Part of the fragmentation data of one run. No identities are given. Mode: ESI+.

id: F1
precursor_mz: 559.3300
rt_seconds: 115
mz: [100.0828, 101.0857, 120.0541, 121.0552, 154.0456, 185.0895, 193.0604, 197.1478, 220.1157, 221.1194, 222.1205, 248.1135, 266.1243, 312.1998, 375.2207, 376.2240, 377.2311, 557.2994]
relInt: [1000, 64, 545, 38, 16, 28, 12, 14, 609, 86, 13, 167, 41, 37, 514, 160, 18, 12]

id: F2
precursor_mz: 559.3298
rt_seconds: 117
mz: [100.0831, 101.0859, 120.0542, 121.0564, 154.0457, 185.0905, 197.1459, 198.1479, 220.1158, 221.1203, 248.1136, 249.1176, 266.1274, 312.1968, 375.1719, 375.2198, 376.2234, 377.2225]
relInt: [1000, 55, 468, 66, 21, 18, 18, 11, 604, 73, 118, 43, 23, 15, 11, 453, 95, 18]

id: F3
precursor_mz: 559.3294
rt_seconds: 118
mz: [100.0472, 100.0826, 101.0873, 120.0540, 121.0567, 185.0908, 187.0863, 198.1498, 220.1157, 221.1217, 248.1128, 266.1257, 312.2075, 375.2202, 376.2237]
relInt: [18, 1000, 82, 556, 106, 19, 14, 17, 623, 82, 122, 26, 18, 470, 87]

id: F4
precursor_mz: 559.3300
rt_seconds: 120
mz: [100.0828, 101.0867, 120.0542, 121.0591, 185.0903, 197.1424, 198.1501, 220.1154, 221.1178, 248.1122, 256.0836, 266.1250, 375.2218, 376.2213, 377.2213, 557.2731, 557.3066]
relInt: [1000, 106, 432, 30, 25, 39, 47, 717, 73, 209, 22, 60, 646, 118, 25, 24, 26]

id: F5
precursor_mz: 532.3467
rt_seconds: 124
mz: [114.0998, 169.0684, 176.1075, 193.0825, 287.1413, 290.1841, 530.2888, 532.3442]
relInt: [356, 29, 1000, 45, 42, 30, 31, 615]

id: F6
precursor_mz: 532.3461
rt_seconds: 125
mz: [97.0357, 105.0426, 114.1003, 129.0668, 135.0572, 176.1074, 177.1103, 290.1808, 529.2784, 530.2778, 532.3448]
relInt: [20, 25, 397, 16, 16, 1000, 113, 29, 23, 23, 533]

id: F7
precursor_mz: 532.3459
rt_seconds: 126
mz: [97.0364, 114.1003, 115.1033, 141.0673, 158.0957, 169.0649, 176.1077, 177.1097, 290.1845, 532.3459]
relInt: [18, 316, 39, 17, 17, 14, 1000, 77, 14, 575]

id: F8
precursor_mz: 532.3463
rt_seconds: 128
mz: [97.0343, 114.1002, 115.1039, 129.0664, 169.0670, 176.1073, 177.1111, 290.1864, 532.3460]
relInt: [14, 326, 39, 11, 11, 1000, 96, 18, 506]

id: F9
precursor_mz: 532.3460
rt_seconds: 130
mz: [97.0351, 102.0268, 114.1005, 115.1028, 141.0652, 158.0940, 169.0659, 176.1075, 177.1100, 532.3453]
relInt: [18, 13, 348, 26, 17, 14, 14, 1000, 100, 574]

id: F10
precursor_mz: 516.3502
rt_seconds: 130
mz: [97.0339, 107.0228, 114.1003, 115.1032, 117.0429, 160.1116, 176.1106, 513.3014, 514.3051, 516.3505]
relInt: [24, 18, 1000, 74, 29, 196, 18, 61, 24, 430]

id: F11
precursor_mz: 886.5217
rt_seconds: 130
mz: [134.0713, 135.0762, 189.0758, 222.1343, 239.1230, 329.1740, 330.1804, 335.2237, 346.2033, 347.1991, 431.2532, 449.2721, 450.2731, 457.2299, 458.2278, 599.3325, 600.3358, 886.5188]
relInt: [1000, 102, 60, 107, 69, 397, 66, 332, 109, 78, 63, 103, 62, 229, 79, 191, 74, 381]

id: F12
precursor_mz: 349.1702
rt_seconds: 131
mz: [79.0242, 91.0240, 105.0412, 106.0434, 129.0465, 149.0794, 167.0613, 171.0605, 185.0746, 193.0112, 211.0943, 247.9087, 255.1967]
relInt: [35, 35, 1000, 103, 41, 36, 76, 54, 105, 114, 33, 33, 36]

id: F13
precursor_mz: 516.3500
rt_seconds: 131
mz: [114.1002, 115.1040, 160.1106, 161.1154, 516.3495]
relInt: [1000, 91, 146, 12, 377]

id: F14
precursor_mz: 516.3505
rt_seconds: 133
mz: [72.0470, 114.1004, 115.1036, 160.1106, 161.1146, 516.3506]
relInt: [28, 1000, 75, 146, 13, 356]

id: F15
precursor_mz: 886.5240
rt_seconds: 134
mz: [104.0423, 134.0712, 135.0740, 222.1317, 223.1350, 233.1127, 329.1754, 330.1776, 335.2234, 336.2258, 346.1984, 449.2701, 457.2298, 545.3694, 546.3678, 599.3335, 883.5953, 886.5204]
relInt: [131, 464, 90, 718, 59, 62, 259, 51, 1000, 89, 66, 74, 82, 186, 52, 56, 59, 158]

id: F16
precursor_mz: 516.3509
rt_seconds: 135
mz: [114.1001, 115.1034, 160.1113, 161.1146, 274.1906, 516.3495]
relInt: [1000, 97, 146, 24, 11, 325]

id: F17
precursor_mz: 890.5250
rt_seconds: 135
mz: [134.0706, 135.0723, 194.1326, 222.1316, 223.1361, 324.2162, 325.2195, 329.1784, 330.1793, 335.2231, 336.2268, 347.2051, 457.2205, 515.3212, 545.3699, 546.3688, 736.4505, 887.5151]
relInt: [83, 14, 28, 662, 72, 77, 18, 31, 18, 1000, 211, 17, 15, 16, 171, 41, 18, 16]

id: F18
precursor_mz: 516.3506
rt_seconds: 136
mz: [72.0473, 114.1000, 115.1038, 160.1106, 161.1131, 516.3494]
relInt: [27, 1000, 84, 136, 13, 358]

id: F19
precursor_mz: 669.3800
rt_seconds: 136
mz: [98.0309, 105.0439, 114.0623, 126.0295, 142.0617, 195.1286, 207.0810, 211.1267, 212.1287, 255.1534, 324.2174, 325.2192, 402.2278, 515.3188]
relInt: [108, 57, 62, 261, 306, 162, 55, 364, 123, 91, 1000, 95, 126, 240]

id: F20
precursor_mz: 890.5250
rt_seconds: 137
mz: [134.0712, 194.1344, 222.1320, 223.1345, 293.1949, 324.2163, 325.2186, 329.1766, 335.2227, 336.2268, 337.2304, 346.2025, 347.2050, 432.2722, 515.3206, 545.3674, 546.3746, 736.4718]
relInt: [94, 27, 801, 96, 18, 71, 18, 28, 1000, 124, 40, 32, 22, 32, 31, 140, 77, 33]

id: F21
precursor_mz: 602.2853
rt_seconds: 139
mz: [200.1426, 244.1169, 245.1246, 251.0762, 570.2579, 572.2612, 573.2606, 584.2714, 585.2816, 586.2807, 599.3221, 600.3199, 602.2859]
relInt: [11, 15, 17, 23, 35, 14, 11, 37, 25, 13, 12, 12, 1000]

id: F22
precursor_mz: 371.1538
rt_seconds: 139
mz: [95.0559, 107.0589, 109.0725, 151.0915, 160.9996, 177.0682, 235.0557, 266.0774, 297.9764, 341.2005, 343.2172, 355.9435, 371.1534]
relInt: [218, 147, 94, 90, 202, 124, 173, 327, 97, 175, 284, 114, 1000]

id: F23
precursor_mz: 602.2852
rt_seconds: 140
mz: [244.1203, 245.1207, 251.0742, 570.2486, 571.2565, 572.2579, 573.2572, 584.2712, 585.2682, 586.2755, 600.2790, 602.2849]
relInt: [7, 13, 28, 26, 11, 18, 9, 33, 9, 10, 8, 1000]

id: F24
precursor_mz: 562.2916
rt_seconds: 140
mz: [126.0618, 131.0591, 150.0675, 158.0503, 159.0570, 187.0933, 190.1038, 219.0942, 222.1317, 230.0973, 231.0843, 248.1123, 266.1250, 267.1282, 512.2542, 530.2634, 531.2651, 532.2629]
relInt: [14, 18, 19, 14, 19, 65, 22, 14, 52, 14, 14, 69, 1000, 147, 48, 208, 68, 67]

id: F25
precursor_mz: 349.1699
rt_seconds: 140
mz: [105.0409, 117.0420, 119.0561, 121.0739, 131.0589, 167.0625, 181.0825, 282.1231, 327.1575, 347.1795]
relInt: [1000, 51, 59, 115, 85, 101, 60, 50, 49, 51]

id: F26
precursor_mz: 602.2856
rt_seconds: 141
mz: [193.0294, 251.0749, 269.0962, 380.2464, 460.2237, 552.2501, 570.2562, 571.2601, 572.2535, 584.2745, 585.2782, 586.2670, 599.3421, 602.2851]
relInt: [7, 20, 5, 9, 7, 6, 30, 13, 9, 23, 9, 15, 5, 1000]

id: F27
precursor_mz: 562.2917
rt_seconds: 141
mz: [124.0497, 127.0139, 150.0673, 159.0572, 187.0929, 189.0721, 190.1048, 222.1325, 223.1360, 231.0866, 248.1132, 266.1252, 267.1286, 268.1320, 512.2542, 530.2641, 531.2678, 532.2632]
relInt: [23, 15, 17, 25, 53, 19, 17, 79, 23, 15, 89, 1000, 142, 16, 36, 165, 64, 65]

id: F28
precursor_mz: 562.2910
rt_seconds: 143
mz: [124.0488, 126.0651, 127.0135, 150.0683, 159.0583, 172.0670, 187.0917, 222.1320, 231.0846, 248.1132, 266.1248, 267.1285, 268.1313, 512.2563, 513.2536, 530.2637, 531.2665, 532.2625]
relInt: [26, 16, 21, 21, 24, 16, 74, 69, 16, 90, 1000, 147, 16, 37, 16, 148, 58, 57]

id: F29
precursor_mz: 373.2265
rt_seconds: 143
mz: [91.0233, 117.0419, 167.9838, 177.0665, 185.9262, 251.1122, 266.0794, 267.0810, 326.9879, 341.1961, 343.2145, 344.2211, 371.1528, 371.2128, 373.2268]
relInt: [30, 27, 23, 44, 25, 24, 46, 33, 22, 38, 209, 33, 125, 21, 1000]

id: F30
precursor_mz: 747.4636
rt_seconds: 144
mz: [193.0865, 329.1989, 375.2555, 376.2569, 389.2899, 397.2309, 414.2559, 419.1642, 428.2693, 445.2963, 456.3041, 484.3421, 637.4708, 667.4631, 668.4725, 717.4509, 745.4015, 747.4614]
relInt: [23, 24, 151, 42, 25, 21, 46, 25, 45, 26, 30, 25, 23, 43, 38, 31, 23, 1000]

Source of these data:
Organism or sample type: Moorena bouillonii
Mass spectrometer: impact HD
Shrimp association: nonshrimp
Extract: dichloromethane-methanol (2:1)
Material: cyanobacterial biomass
Setting: Guam
Latitude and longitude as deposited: 13.65 N, 144.85 E
Title: Moorena bouillonii extracts
